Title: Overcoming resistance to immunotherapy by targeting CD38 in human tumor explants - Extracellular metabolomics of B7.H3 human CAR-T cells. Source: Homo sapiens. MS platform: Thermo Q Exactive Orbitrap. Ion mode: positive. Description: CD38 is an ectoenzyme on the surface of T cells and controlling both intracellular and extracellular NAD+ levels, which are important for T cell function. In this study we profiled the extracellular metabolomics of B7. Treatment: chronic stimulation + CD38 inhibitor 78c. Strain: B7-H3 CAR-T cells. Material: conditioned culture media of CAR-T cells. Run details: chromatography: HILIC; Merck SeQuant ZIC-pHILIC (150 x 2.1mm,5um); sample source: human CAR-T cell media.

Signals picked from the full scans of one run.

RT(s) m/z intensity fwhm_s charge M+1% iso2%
535 156.090 1.3e6 10 - - -
535 605.063 1.2e6 21 - - -
535 266.109 1.1e6 15 - - -
535 200.041 1.1e6 10 - - -
535 660.063 9.5e5 19 - - -
535 609.057 8.8e5 16 - - -
535 204.098 8.8e5 8 - - -
535 79.229 8.1e5 18 - - -
535 75.063 7.6e5 10 - - -
535 146.044 6.5e5 11 - - -
535 215.066 6.3e5 16 - - -
535 160.043 5.7e5 27 - - -
535 344.041 5.6e5 16 - - -
535 284.106 5.4e5 10 - - -
535 98.060 4.9e5 25 - - -
535 79.673 4.3e5 14 - - -
536 140.082 3.7e6 9 - - -
536 156.086 2.5e6 13 - - -
536 125.000 2.0e6 9 - - -
536 88.076 1.5e6 8 - - -
536 658.067 8.4e5 19 - - -
536 242.284 8.0e5 44 - - -
536 174.998 7.5e5 9 - - -
536 188.128 7.1e5 7 - - -
537 112.087 2.8e6 14 - - -
537 280.092 2.1e6 8 - - -
537 150.058 2.0e6 37 - - -
537 163.098 1.9e6 9 - - -
537 197.092 1.5e6 16 - - -
537 181.097 1.0e6 13 - - -
537 343.164 7.1e5 7 - - -
537 130.063 7.1e5 11 - - -
538 164.085 3.7e6 15 - - -
538 196.064 3.4e6 11 - - -
538 202.108 2.8e6 14 - - -
538 166.086 2.5e6 29 - - -
538 336.087 2.3e6 11 - - -
538 168.113 2.0e6 15 - - -
538 184.097 1.1e6 17 - - -
538 118.066 8.0e5 8 - - -
538 319.118 7.1e5 8 - - -
540 320.115 2.6e6 10 - - -
540 196.097 2.1e6 13 - - -
540 282.118 2.1e6 7 - - -
540 174.076 1.9e6 15 - - -
540 362.083 1.3e6 10 - - -
540 179.037 1.2e6 13 - - -
540 258.156 1.1e6 14 - - -
540 156.099 8.5e5 16 - - -
540 156.057 6.8e5 14 - - -
540 255.059 6.4e5 9 - - -
540 218.046 6.2e5 7 - - -
540 268.111 5.5e5 17 - - -
541 230.096 1.3e6 13 - - -
541 267.118 6.3e5 16 - - -
541 216.087 5.5e5 11 - - -
542 500.179 2.6e6 10 - - -
542 211.119 8.7e5 23 - - -
542 371.134 7.8e5 10 - - -
542 91.052 7.0e5 8 - - -
542 215.103 7.0e5 11 - - -
543 318.079 9.2e5 8 - - -
543 499.182 7.9e5 8 - - -
543 393.060 6.2e5 9 - - -
543 225.087 5.5e5 10 - - -
543 251.111 4.9e5 11 - - -
543 457.171 4.1e5 8 - - -
543 507.089 4.0e5 7 - - -
543 230.127 3.8e5 6 - - -
544 273.108 3.0e6 10 - - -
544 372.131 2.5e6 11 - - -
544 296.098 1.9e6 13 - - -
544 458.168 1.7e6 11 - - -
544 127.039 1.5e6 15 - - -
544 86.096 1.4e6 25 - - -
544 131.082 9.3e5 9 - - -
544 238.119 8.5e5 14 - - -
544 234.097 7.7e5 14 - - -
544 188.092 7.6e5 13 - - -
544 212.103 6.9e5 13 - - -
544 335.034 6.4e5 10 - - -
544 189.087 6.1e5 10 - - -
544 382.151 5.2e5 11 - - -
544 369.088 5.1e5 7 - - -
544 202.082 4.9e5 8 - - -
544 188.103 4.5e5 13 - - -
544 202.098 3.9e5 11 - - -
545 195.106 3.1e6 13 1 17 -
545 377.086 2.9e6 9 1 14 -
545 406.080 1.7e6 11 - - -
545 148.043 1.2e6 13 - - -
545 237.108 1.1e6 13 - - -
545 186.076 1.1e6 21 - - -
545 376.090 7.3e5 9 - - -
545 235.079 7.3e5 11 - - -
545 181.090 6.1e5 21 - - -
545 241.130 4.7e5 8 - - -
545 232.118 4.6e5 7 - - -
545 119.045 4.3e5 11 - - -
545 263.074 4.2e5 13 - - -
545 405.190 4.1e5 6 - - -
545 430.109 3.9e5 6 - - -
545 233.150 3.7e5 5 - - -
546 275.087 2.3e6 14 - - -
546 184.108 1.5e6 13 - - -
546 758.218 1.4e6 9 - - -
546 306.030 1.2e6 9 - - -
546 204.087 1.2e6 15 - - -
546 172.097 9.2e5 15 - - -
546 494.079 9.0e5 8 - - -
546 175.119 6.7e5 13 - - -
546 221.063 5.7e5 8 - - -
546 199.101 4.7e5 7 - - -
546 367.039 4.5e5 5 - - -
546 190.071 4.3e5 7 - - -
546 497.179 4.0e5 7 - - -
546 293.098 4.0e5 6 - - -
546 239.017 3.6e5 10 - - -
548 759.215 2.7e6 9 1 35 -
548 145.049 2.1e6 16 - - -
548 244.079 1.9e6 7 - - -
548 252.108 1.3e6 10 - - -
548 495.076 1.3e6 9 - - -
548 188.067 1.2e6 8 - - -
548 163.060 1.1e6 25 - - -
548 155.045 9.7e5 7 - - -
548 345.057 9.4e5 11 - - -
548 208.082 8.5e5 9 - - -
548 173.056 8.4e5 6 - - -
548 675.138 8.0e5 9 - - -
548 578.155 7.8e5 13 - - -
548 335.013 7.3e5 11 - - -
548 144.077 7.1e5 10 - - -
548 281.030 6.3e5 6 - - -
548 198.076 6.2e5 11 - - -
548 409.112 4.8e5 10 - - -
548 172.061 3.8e5 10 - - -
548 449.060 3.8e5 5 - - -
548 141.066 3.6e5 8 - - -
549 234.077 2.9e6 10 - - -
549 284.080 2.8e6 9 1 13 -
549 364.122 2.1e6 6 - - -
549 323.095 1.9e6 8 - - -
549 85.028 1.6e6 19 - - -
549 579.152 1.6e6 13 - - -
549 342.140 1.5e6 7 - - -
549 383.116 1.1e6 8 - - -
549 166.098 1.0e6 26 - - -
549 166.071 9.4e5 8 - - -
549 368.136 8.0e5 14 - - -
549 201.087 7.5e5 9 - - -
549 367.150 7.1e5 13 - - -
549 571.165 6.6e5 8 - - -
549 389.166 6.5e5 10 - - -
549 555.223 5.6e5 11 - - -
549 548.200 5.6e5 7 - - -
549 418.193 5.5e5 7 - - -
549 250.051 5.3e5 10 - - -
549 566.210 5.1e5 5 - - -
549 315.088 5.0e5 8 - - -
549 219.027 4.9e5 6 - - -
549 419.080 4.8e5 7 - - -
549 346.124 4.7e5 7 - - -
549 301.150 4.6e5 8 - - -
550 302.071 2.4e6 13 - - -
550 165.051 8.1e5 11 - - -
550 345.077 7.3e5 11 - - -
550 170.081 6.6e5 44 - - -
550 301.074 6.6e5 18 - - -
550 469.079 6.5e5 7 - - -
550 220.108 6.1e5 17 - - -
550 323.000 6.0e5 7 - - -
550 404.157 5.3e5 10 - - -
550 683.124 4.6e5 6 - - -
550 297.130 4.4e5 16 - - -
550 70.065 4.4e5 17 - - -
551 189.124 6.4e5 9 - - -
551 184.046 4.7e5 9 - - -
551 176.128 4.5e5 5 - - -
551 261.108 3.9e5 7 - - -
552 515.189 1.9e6 7 - - -
552 95.060 1.6e6 42 - - -
552 286.151 9.9e5 11 - - -
552 160.108 9.8e5 10 - - -
553 152.032 3.3e6 11 - - -
553 186.088 1.0e6 13 - - -
553 373.081 5.8e5 5 - - -
553 356.111 5.4e5 7 - - -
555 185.032 3.3e6 11 - - -
555 950.710 1.0e6 8 - - -
555 315.128 6.2e5 13 - - -
555 228.196 6.1e5 16 - - -
555 149.023 5.9e5 15 - - -
555 324.116 4.4e5 7 - - -
556 147.028 3.3e6 10 - - -
556 357.107 2.6e6 8 - - -
556 302.134 1.9e6 15 - - -
556 293.145 1.2e6 11 - - -
557 130.043 3.3e6 8 - - -
557 130.010 3.0e6 9 - - -
